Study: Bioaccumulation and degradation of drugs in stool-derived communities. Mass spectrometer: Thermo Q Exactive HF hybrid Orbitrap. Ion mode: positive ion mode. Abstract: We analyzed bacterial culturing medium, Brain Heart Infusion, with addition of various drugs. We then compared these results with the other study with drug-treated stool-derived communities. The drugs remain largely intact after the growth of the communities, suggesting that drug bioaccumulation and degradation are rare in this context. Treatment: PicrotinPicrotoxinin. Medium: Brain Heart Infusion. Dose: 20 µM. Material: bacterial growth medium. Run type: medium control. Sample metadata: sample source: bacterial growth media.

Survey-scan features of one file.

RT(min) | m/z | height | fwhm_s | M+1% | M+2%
0.37 | 124.087 | 3.3e6 | 3 | - | -
0.37 | 169.977 | 9.7e5 | 7 | - | -
0.37 | 201.991 | 8.6e5 | 3 | - | -
0.37 | 433.819 | 7.0e5 | 3 | - | -
0.37 | 355.876 | 5.8e5 | 3 | - | -
0.37 | 180.022 | 3.7e5 | 4 | - | -
0.37 | 391.284 | 3.2e5 | 2 | - | -
0.37 | 449.814 | 3.2e5 | 2 | - | -
0.38 | 228.007 | 5.6e5 | 6 | - | -
0.38 | 374.254 | 4.6e5 | 2 | - | -
0.38 | 569.406 | 3.7e6 | 2 | 43 | -
0.38 | 351.235 | 1.9e6 | 2 | - | -
0.38 | 87.044 | 1.8e6 | 2 | - | -
0.38 | 205.144 | 1.7e6 | 2 | - | -
0.38 | 358.201 | 1.2e6 | 2 | - | -
0.38 | 338.342 | 1.2e6 | 2 | - | -
0.38 | 605.392 | 9.4e5 | 2 | - | -
0.38 | 477.365 | 9.4e5 | 2 | - | -
0.38 | 288.181 | 4.2e5 | 2 | - | -
0.38 | 660.577 | 4.1e5 | 2 | - | -
0.38 | 149.060 | 3.9e5 | 2 | - | -
0.38 | 362.217 | 3.4e5 | 2 | - | -
0.38 | 537.535 | 3.4e5 | 4 | - | -
0.39 | 220.170 | 8.3e5 | 2 | - | -
0.39 | 380.337 | 5.4e5 | 2 | - | -
0.39 | 230.175 | 4.5e5 | 3 | - | -
0.39 | 304.202 | 4.0e5 | 2 | - | -
0.40 | 600.192 | 2.7e6 | 2 | 29 | 31
0.40 | 559.165 | 2.6e6 | 2 | 34 | 18
0.40 | 359.316 | 2.0e6 | 2 | - | -
0.40 | 130.050 | 1.8e6 | 2 | - | -
0.40 | 213.139 | 1.5e6 | 2 | 15 | -
0.40 | 248.148 | 1.4e6 | 2 | - | -
0.40 | 226.012 | 1.2e6 | 6 | - | -
0.40 | 239.128 | 1.0e6 | 2 | - | -
0.40 | 217.107 | 7.1e5 | 2 | - | -
0.40 | 163.075 | 7.0e5 | 2 | - | -
0.40 | 199.975 | 6.5e5 | 2 | - | -
0.40 | 64.016 | 6.4e5 | 4 | - | -
0.40 | 165.139 | 5.4e5 | 2 | - | -
0.40 | 421.251 | 4.6e5 | 2 | - | -
0.40 | 341.305 | 3.6e5 | 2 | - | -
0.40 | 188.128 | 3.2e5 | 3 | - | -
0.40 | 211.087 | 4.5e6 | 2 | 14 | -
0.40 | 331.284 | 4.4e6 | 2 | 18 | -
0.40 | 172.956 | 3.2e6 | 2 | - | -
0.40 | 531.134 | 3.1e6 | 2 | 28 | 18
0.40 | 234.132 | 2.3e6 | 2 | - | -
0.40 | 426.230 | 1.7e6 | 2 | - | -
0.40 | 454.262 | 1.7e6 | 2 | 25 | -
0.40 | 472.236 | 1.7e6 | 2 | - | -
0.40 | 250.165 | 1.4e6 | 2 | - | -
0.40 | 135.092 | 1.2e6 | 3 | - | -
0.40 | 369.246 | 1.2e6 | 2 | - | -
0.40 | 500.267 | 1.1e6 | 2 | - | -
0.40 | 174.953 | 9.5e5 | 2 | - | -
0.40 | 178.123 | 8.4e5 | 2 | - | -
0.40 | 313.274 | 8.4e5 | 2 | - | -
0.40 | 188.000 | 7.8e5 | 2 | - | -
0.40 | 175.119 | 7.8e5 | 5 | - | -
0.40 | 213.983 | 7.6e5 | 2 | - | -
0.40 | 376.342 | 7.4e5 | 2 | - | -
0.40 | 147.113 | 6.5e5 | 6 | - | -
0.40 | 474.237 | 6.2e5 | 2 | - | -
0.40 | 290.186 | 5.0e5 | 2 | - | -
0.40 | 529.139 | 4.6e5 | 2 | - | -
0.40 | 424.363 | 4.6e5 | 2 | - | -
0.40 | 131.930 | 4.2e5 | 3 | - | -
0.40 | 239.237 | 3.8e5 | 2 | - | -
0.41 | 222.185 | 3.6e6 | 3 | - | -
0.41 | 355.284 | 3.2e6 | 2 | - | -
0.41 | 572.161 | 3.0e6 | 2 | 30 | 27
0.41 | 373.295 | 2.6e6 | 2 | - | -
0.41 | 310.129 | 2.0e6 | 2 | - | -
0.41 | 401.240 | 1.7e6 | 2 | - | -
0.41 | 348.311 | 1.5e6 | 2 | - | -
0.41 | 312.144 | 6.9e5 | 2 | - | -
0.41 | 341.924 | 6.0e5 | 11 | - | -
0.41 | 570.166 | 4.7e5 | 2 | - | -
0.41 | 318.191 | 3.8e5 | 4 | - | -
0.42 | 327.253 | 4.1e6 | 2 | - | -
0.42 | 333.095 | 3.2e6 | 2 | - | -
0.42 | 345.264 | 2.8e6 | 2 | - | -
0.42 | 119.086 | 2.3e6 | 2 | - | -
0.42 | 149.117 | 1.9e6 | 1 | - | -
0.42 | 356.170 | 1.9e6 | 1 | - | -
0.42 | 349.068 | 1.8e6 | 1 | - | -
0.42 | 311.185 | 1.6e6 | 2 | - | -
0.42 | 374.121 | 1.4e6 | 1 | - | -
0.42 | 229.134 | 1.0e6 | 2 | - | -
0.42 | 164.107 | 8.5e5 | 4 | - | -
0.42 | 150.091 | 7.0e5 | 3 | - | -
0.42 | 182.978 | 6.8e5 | 2 | - | -
0.42 | 306.218 | 6.7e5 | 2 | - | -
0.42 | 91.055 | 6.6e5 | 3 | - | -
0.42 | 236.128 | 5.9e5 | 2 | - | -
0.42 | 135.080 | 5.8e5 | 1 | - | -
0.42 | 262.074 | 5.2e5 | 3 | - | -
0.42 | 228.196 | 5.2e5 | 3 | - | -
0.42 | 240.123 | 5.1e5 | 5 | - | -
0.42 | 322.213 | 4.8e5 | 1 | - | -
0.42 | 260.149 | 4.6e5 | 2 | - | -
0.42 | 334.186 | 3.8e5 | 2 | - | -
0.42 | 138.091 | 2.7e6 | 2 | - | -
0.42 | 151.075 | 1.5e6 | 2 | - | -
0.42 | 184.133 | 1.5e6 | 1 | - | -
0.42 | 218.118 | 1.3e6 | 2 | - | -
0.42 | 267.170 | 9.7e5 | 2 | - | -
0.42 | 251.185 | 9.4e5 | 2 | - | -
0.42 | 146.060 | 9.2e5 | 2 | - | -
0.42 | 209.165 | 9.1e5 | 1 | - | -
0.42 | 182.993 | 7.2e5 | 8 | - | -
0.42 | 215.118 | 6.8e5 | 1 | - | -
0.42 | 120.066 | 5.9e5 | 13 | - | -
0.42 | 198.113 | 5.7e5 | 2 | - | -
0.42 | 116.107 | 5.4e5 | 3 | - | -
0.42 | 148.060 | 5.1e5 | 9 | - | -
0.42 | 320.207 | 4.8e5 | 2 | - | -
0.42 | 186.149 | 4.7e5 | 5 | - | -
0.42 | 95.086 | 4.2e5 | 4 | - | -
0.42 | 92.037 | 3.5e5 | 13 | - | -
0.43 | 193.170 | 4.4e6 | 1 | - | -
0.43 | 181.134 | 4.0e6 | 1 | - | -
0.43 | 111.020 | 3.9e6 | 2 | - | -
0.43 | 227.175 | 3.6e6 | 1 | - | -
0.43 | 116.144 | 3.2e6 | 2 | - | -
0.43 | 207.186 | 3.0e6 | 1 | - | -
0.43 | 213.160 | 2.8e6 | 1 | - | -
0.43 | 210.113 | 2.8e6 | 3 | - | -
0.43 | 326.920 | 2.7e6 | 3 | - | -
0.43 | 430.201 | 2.6e6 | 2 | - | -
0.43 | 181.988 | 2.5e6 | 7 | - | -
0.43 | 224.012 | 2.4e6 | 6 | - | -
0.43 | 325.227 | 2.2e6 | 1 | - | -
0.43 | 110.522 | 2.2e6 | 2 | - | -
0.43 | 207.113 | 2.2e6 | 2 | - | -
0.43 | 359.819 | 2.1e6 | 2 | - | -
0.43 | 274.274 | 1.9e6 | 2 | - | -
0.43 | 179.118 | 1.9e6 | 2 | - | -
0.43 | 193.134 | 1.9e6 | 2 | - | -
0.43 | 179.154 | 1.8e6 | 1 | - | -
0.43 | 354.111 | 1.7e6 | 2 | - | -
0.43 | 120.045 | 1.7e6 | 4 | - | -
0.43 | 422.348 | 1.7e6 | 1 | - | -
0.43 | 170.118 | 1.7e6 | 2 | - | -
0.43 | 95.061 | 1.7e6 | 1 | - | -
0.43 | 368.127 | 1.7e6 | 1 | - | -
0.43 | 138.055 | 1.7e6 | 7 | - | -
0.43 | 261.160 | 1.6e6 | 2 | - | -
0.43 | 166.098 | 1.6e6 | 2 | - | -
0.43 | 356.254 | 1.6e6 | 2 | - | -
0.43 | 285.894 | 1.5e6 | 3 | - | -
0.43 | 102.092 | 1.4e6 | 2 | - | -
0.43 | 130.159 | 1.4e6 | 1 | - | -
0.43 | 196.133 | 1.4e6 | 3 | - | -
0.43 | 112.018 | 1.3e6 | 2 | - | -
0.43 | 168.102 | 1.3e6 | 7 | - | -
0.43 | 99.014 | 1.3e6 | 1 | - | -
0.43 | 223.144 | 1.3e6 | 1 | - | -
0.43 | 230.118 | 1.3e6 | 2 | - | -
0.43 | 195.149 | 1.2e6 | 2 | - | -
0.43 | 209.129 | 1.2e6 | 9 | - | -
0.43 | 256.159 | 1.2e6 | 1 | - | -
0.43 | 140.071 | 1.1e6 | 3 | - | -
0.43 | 342.181 | 1.1e6 | 2 | - | -
0.43 | 196.097 | 1.1e6 | 8 | - | -
0.43 | 166.123 | 1.1e6 | 1 | - | -
0.43 | 253.155 | 1.1e6 | 2 | - | -
0.43 | 301.212 | 1.1e6 | 2 | - | -
0.43 | 327.918 | 1.1e6 | 3 | - | -
0.43 | 311.069 | 1.1e6 | 2 | - | -
0.43 | 219.113 | 1.0e6 | 2 | - | -
0.43 | 246.862 | 1.0e6 | 2 | - | -
0.43 | 136.076 | 1.0e6 | 4 | - | -
0.43 | 227.154 | 1.0e6 | 1 | - | -
0.43 | 190.086 | 9.7e5 | 2 | - | -
0.43 | 65.006 | 9.7e5 | 2 | - | -
0.43 | 97.065 | 9.5e5 | 2 | - | -
0.43 | 183.149 | 9.3e5 | 2 | - | -
0.43 | 194.118 | 9.3e5 | 3 | - | -
0.43 | 173.092 | 9.0e5 | 1 | - | -
0.43 | 350.100 | 8.5e5 | 2 | - | -
0.43 | 219.174 | 8.5e5 | 2 | - | -
0.43 | 135.102 | 8.3e5 | 1 | - | -
0.43 | 208.097 | 8.0e5 | 2 | - | -
0.43 | 505.749 | 7.9e5 | 2 | - | -
0.43 | 224.128 | 7.9e5 | 2 | - | -
0.43 | 191.118 | 7.8e5 | 2 | - | -
0.43 | 201.102 | 7.8e5 | 2 | - | -
0.43 | 122.060 | 7.8e5 | 3 | - | -
0.43 | 247.144 | 7.8e5 | 2 | - | -
0.43 | 303.904 | 7.8e5 | 2 | - | -
0.43 | 192.102 | 7.6e5 | 9 | - | -
0.43 | 212.141 | 7.4e5 | 2 | - | -
0.43 | 237.123 | 7.4e5 | 2 | - | -
0.43 | 290.160 | 7.3e5 | 1 | - | -
0.43 | 83.061 | 7.3e5 | 2 | - | -
0.43 | 202.144 | 7.2e5 | 2 | - | -
0.43 | 129.959 | 7.0e5 | 7 | - | -
0.43 | 278.160 | 7.0e5 | 1 | - | -
0.43 | 241.097 | 7.0e5 | 2 | - | -
0.43 | 148.076 | 6.9e5 | 2 | - | -
0.43 | 174.091 | 6.9e5 | 1 | - | -
0.43 | 186.091 | 6.8e5 | 2 | - | -
0.43 | 336.202 | 6.8e5 | 2 | - | -
0.43 | 193.097 | 6.6e5 | 4 | - | -
0.43 | 141.066 | 6.5e5 | 2 | - | -
0.43 | 221.129 | 6.5e5 | 1 | - | -
0.43 | 305.218 | 6.0e5 | 1 | - | -
0.43 | 252.171 | 5.9e5 | 2 | - | -
0.43 | 169.086 | 5.9e5 | 2 | - | -
0.43 | 237.160 | 5.8e5 | 1 | - | -
0.43 | 242.139 | 5.7e5 | 2 | - | -
0.43 | 115.076 | 5.7e5 | 2 | - | -
0.43 | 218.102 | 5.4e5 | 2 | - | -
0.43 | 257.128 | 5.1e5 | 2 | - | -
0.43 | 176.071 | 5.1e5 | 2 | - | -
0.43 | 183.030 | 5.1e5 | 4 | - | -
0.43 | 109.522 | 5.0e5 | 4 | - | -
0.43 | 206.081 | 4.9e5 | 2 | - | -
0.43 | 183.102 | 4.9e5 | 2 | - | -
0.43 | 205.097 | 4.9e5 | 2 | - | -
0.43 | 127.039 | 4.8e5 | 2 | - | -
0.43 | 343.058 | 4.8e5 | 2 | - | -
0.43 | 235.108 | 4.4e5 | 3 | - | -
0.43 | 384.213 | 4.3e5 | 2 | - | -
0.43 | 128.107 | 4.2e5 | 10 | - | -
0.43 | 137.988 | 4.0e5 | 7 | - | -
0.43 | 185.983 | 3.9e5 | 7 | - | -
0.43 | 154.123 | 3.8e5 | 2 | - | -
0.43 | 101.060 | 3.5e5 | 3 | - | -
0.43 | 110.519 | 3.4e5 | 3 | - | -
0.44 | 386.080 | 3.6e6 | 3 | - | -
0.44 | 231.112 | 3.5e6 | 2 | 14 | -
0.44 | 393.122 | 2.2e6 | 2 | 18 | -
0.44 | 287.197 | 1.8e6 | 2 | - | -
0.44 | 433.819 | 1.7e6 | 2 | - | -
0.44 | 453.307 | 1.7e6 | 2 | - | -
0.44 | 178.086 | 1.7e6 | 3 | - | -
0.44 | 158.081 | 1.6e6 | 4 | - | -
0.44 | 405.824 | 1.2e6 | 2 | - | -
0.44 | 332.911 | 1.2e6 | 2 | - | -
0.44 | 130.086 | 1.1e6 | 9 | - | -
0.44 | 532.011 | 1.1e6 | 1 | - | -
0.44 | 354.239 | 1.1e6 | 2 | - | -
0.44 | 182.118 | 1.0e6 | 3 | - | -
0.44 | 407.824 | 9.5e5 | 2 | - | -
0.44 | 88.076 | 9.3e5 | 5 | - | -
0.44 | 186.112 | 7.4e5 | 3 | - | -
0.44 | 61.281 | 6.7e5 | 2 | - | -
0.44 | 358.176 | 6.5e5 | 3 | - | -
0.44 | 169.133 | 6.4e5 | 2 | - | -
0.44 | 271.201 | 6.4e5 | 2 | - | -
0.44 | 400.845 | 6.2e5 | 2 | - | -
0.44 | 427.106 | 6.2e5 | 3 | - | -
0.44 | 160.097 | 6.1e5 | 2 | - | -
0.44 | 283.165 | 6.0e5 | 1 | - | -
0.44 | 361.085 | 5.4e5 | 2 | - | -
0.44 | 318.793 | 5.4e5 | 2 | - | -
0.44 | 355.876 | 5.2e5 | 2 | - | -
0.44 | 175.087 | 4.9e5 | 3 | - | -
0.44 | 130.065 | 4.7e5 | 2 | - | -
0.44 | 189.102 | 4.7e5 | 3 | - | -
0.44 | 170.064 | 4.0e5 | 3 | - | -
0.44 | 233.129 | 3.8e5 | 2 | - | -
0.44 | 250.155 | 3.2e5 | 3 | - | -
0.44 | 183.113 | 3.4e6 | 3 | - | -
0.44 | 170.081 | 7.0e5 | 8 | - | -
0.44 | 169.061 | 6.8e5 | 2 | - | -
0.44 | 126.055 | 6.7e5 | 5 | - | -
0.44 | 146.081 | 6.6e5 | 2 | - | -
0.44 | 104.071 | 6.4e5 | 13 | - | -
0.44 | 177.102 | 6.3e5 | 3 | - | -
0.44 | 61.282 | 4.8e5 | 2 | - | -
0.44 | 384.064 | 4.7e5 | 3 | - | -
0.44 | 126.074 | 3.7e5 | 1 | - | -
0.44 | 249.123 | 3.5e5 | 2 | - | -
0.45 | 300.171 | 1.0e6 | 2 | - | -
0.45 | 311.197 | 9.3e5 | 2 | - | -
0.45 | 215.139 | 6.6e5 | 3 | - | -
0.45 | 107.053 | 6.2e5 | 5 | - | -
0.45 | 127.087 | 6.0e5 | 2 | - | -
0.45 | 160.076 | 5.7e5 | 4 | - | -
0.45 | 306.121 | 5.4e5 | 2 | - | -
0.45 | 91.022 | 4.7e5 | 2 | - | -
0.45 | 163.087 | 4.4e5 | 2 | - | -
0.45 | 107.033 | 4.3e5 | 2 | - | -
0.45 | 187.108 | 4.3e5 | 2 | - | -
0.45 | 106.050 | 4.1e5 | 11 | - | -
0.45 | 174.076 | 4.1e5 | 3 | - | -
0.45 | 515.982 | 4.1e5 | 2 | - | -
0.45 | 76.040 | 3.2e5 | 12 | - | -
0.45 | 220.144 | 3.1e6 | 3 | 11 | -
0.45 | 370.052 | 2.5e6 | 3 | 15 | -
0.45 | 124.076 | 1.7e6 | 3 | - | -
0.45 | 151.087 | 1.7e6 | 8 | - | -
0.45 | 133.076 | 1.6e6 | 2 | - | -
0.45 | 108.081 | 1.5e6 | 2 | - | -
0.45 | 379.106 | 1.2e6 | 4 | - | -
0.45 | 199.189 | 1.1e6 | 14 | - | -
0.45 | 192.113 | 9.3e5 | 3 | - | -
0.45 | 336.084 | 6.9e5 | 3 | - | -
0.45 | 268.051 | 6.2e5 | 2 | - | -
0.45 | 150.058 | 5.0e5 | 14 | - | -
0.45 | 410.171 | 4.0e5 | 5 | - | -
0.45 | 280.127 | 3.2e5 | 3 | - | -
0.46 | 188.093 | 1.9e6 | 2 | - | -
0.46 | 140.107 | 6.6e5 | 2 | - | -
0.46 | 318.887 | 5.2e5 | 4 | - | -
0.46 | 286.155 | 4.8e5 | 4 | - | -
0.46 | 360.023 | 4.0e5 | 3 | - | -
0.46 | 327.030 | 3.7e5 | 2 | - | -
0.47 | 90.055 | 3.1e6 | 18 | - | -
0.47 | 281.022 | 2.9e6 | 5 | 11 | 16
0.47 | 128.071 | 2.5e6 | 9 | - | -
0.47 | 326.080 | 1.8e6 | 6 | - | -
0.47 | 385.926 | 1.8e6 | 4 | - | -
0.47 | 233.103 | 1.4e6 | 6 | - | -
0.47 | 61.040 | 1.2e6 | 8 | - | -
0.47 | 201.991 | 1.2e6 | 5 | - | -
0.47 | 133.105 | 9.5e5 | 15 | - | -
0.47 | 427.062 | 4.9e5 | 3 | - | -
0.47 | 147.984 | 3.6e5 | 6 | - | -
0.47 | 182.129 | 3.4e5 | 5 | - | -
0.47 | 239.995 | 2.4e6 | 6 | 11 | -
0.47 | 198.124 | 6.8e5 | 7 | - | -
0.47 | 147.092 | 6.4e5 | 3 | - | -
0.47 | 201.123 | 5.0e5 | 4 | - | -
0.47 | 105.954 | 3.7e5 | 6 | - | -
0.48 | 255.076 | 2.4e6 | 2 | - | -
0.48 | 239.011 | 4.6e5 | 4 | - | -
0.49 | 315.191 | 9.8e5 | 2 | - | -
0.49 | 230.175 | 8.3e5 | 2 | - | -
0.49 | 228.123 | 6.7e5 | 4 | - | -
0.49 | 384.347 | 5.0e5 | 9 | - | -
0.49 | 317.207 | 4.9e5 | 2 | - | -
0.49 | 93.037 | 2.1e6 | 1 | - | -
0.49 | 354.239 | 1.1e6 | 2 | - | -
0.49 | 327.191 | 7.5e5 | 3 | - | -
0.50 | 60.045 | 4.3e6 | 2 | - | -
0.50 | 301.176 | 1.6e6 | 2 | - | -
0.50 | 216.159 | 7.4e5 | 2 | - | -
0.51 | 197.001 | 4.5e6 | 2 | 6 | 22
0.51 | 155.974 | 1.5e6 | 2 | - | -
0.51 | 303.043 | 1.4e6 | 2 | - | -
0.51 | 215.085 | 1.2e6 | 7 | - | -
0.51 | 340.223 | 1.1e6 | 2 | - | -
0.51 | 253.155 | 1.0e6 | 3 | - | -
0.51 | 297.053 | 7.7e5 | 5 | - | -
0.51 | 264.160 | 7.5e5 | 3 | - | -
0.51 | 156.066 | 6.1e5 | 3 | - | -
0.51 | 442.984 | 5.6e5 | 3 | - | -
0.51 | 173.985 | 5.6e5 | 2 | - | -
0.51 | 158.154 | 4.9e5 | 7 | - | -
0.51 | 407.947 | 4.7e5 | 3 | - | -
0.51 | 207.124 | 4.4e5 | 6 | - | -
0.51 | 262.108 | 4.3e5 | 3 | - | -
0.51 | 565.566 | 4.0e5 | 7 | - | -
0.52 | 114.055 | 4.5e6 | 2 | - | -
0.52 | 100.076 | 2.3e6 | 8 | - | -
0.52 | 338.342 | 4.7e5 | 6 | - | -
0.52 | 214.144 | 4.6e5 | 3 | - | -
0.52 | 367.106 | 4.0e5 | 6 | - | -
0.52 | 164.071 | 2.5e6 | 3 | - | -
0.52 | 287.160 | 7.0e5 | 4 | - | -
0.52 | 115.095 | 4.0e5 | 7 | - | -
0.52 | 99.513 | 3.7e5 | 4 | - | -
0.52 | 537.535 | 3.6e5 | 6 | - | -
0.53 | 162.066 | 4.5e6 | 6 | 10 | -
0.53 | 124.087 | 3.7e6 | 10 | 10 | -
0.53 | 121.076 | 2.0e6 | 5 | - | -
0.53 | 144.102 | 2.0e6 | 5 | - | -
0.53 | 166.097 | 1.3e6 | 3 | - | -
0.53 | 110.522 | 9.7e5 | 4 | - | -
0.53 | 326.207 | 7.2e5 | 2 | - | -
0.53 | 269.150 | 4.6e5 | 5 | - | -
0.53 | 99.014 | 4.0e5 | 2 | - | -
0.53 | 258.134 | 3.8e5 | 3 | - | -
0.53 | 289.176 | 3.8e5 | 3 | - | -
0.53 | 257.186 | 3.9e6 | 4 | 13 | -
0.53 | 188.128 | 2.6e6 | 2 | - | -
0.53 | 236.128 | 2.1e6 | 3 | 14 | -
0.53 | 271.202 | 1.9e6 | 3 | - | -
0.53 | 155.082 | 1.8e6 | 4 | - | -
0.53 | 185.128 | 1.8e6 | 4 | - | -
0.53 | 111.020 | 1.7e6 | 4 | - | -
0.53 | 188.074 | 1.4e6 | 7 | - | -
0.53 | 239.139 | 1.3e6 | 3 | - | -
0.53 | 398.229 | 1.1e6 | 2 | - | -
0.53 | 89.507 | 1.1e6 | 5 | - | -
0.53 | 98.060 | 1.1e6 | 5 | - | -
0.53 | 172.097 | 1.1e6 | 6 | - | -
0.53 | 158.118 | 9.5e5 | 9 | - | -
0.53 | 177.102 | 7.8e5 | 4 | - | -
0.53 | 299.160 | 7.8e5 | 2 | - | -
0.53 | 300.134 | 7.5e5 | 3 | - | -
0.53 | 211.108 | 7.4e5 | 4 | - | -
0.53 | 212.128 | 7.3e5 | 3 | - | -
0.53 | 226.107 | 5.6e5 | 3 | - | -
0.53 | 223.108 | 5.5e5 | 3 | - | -
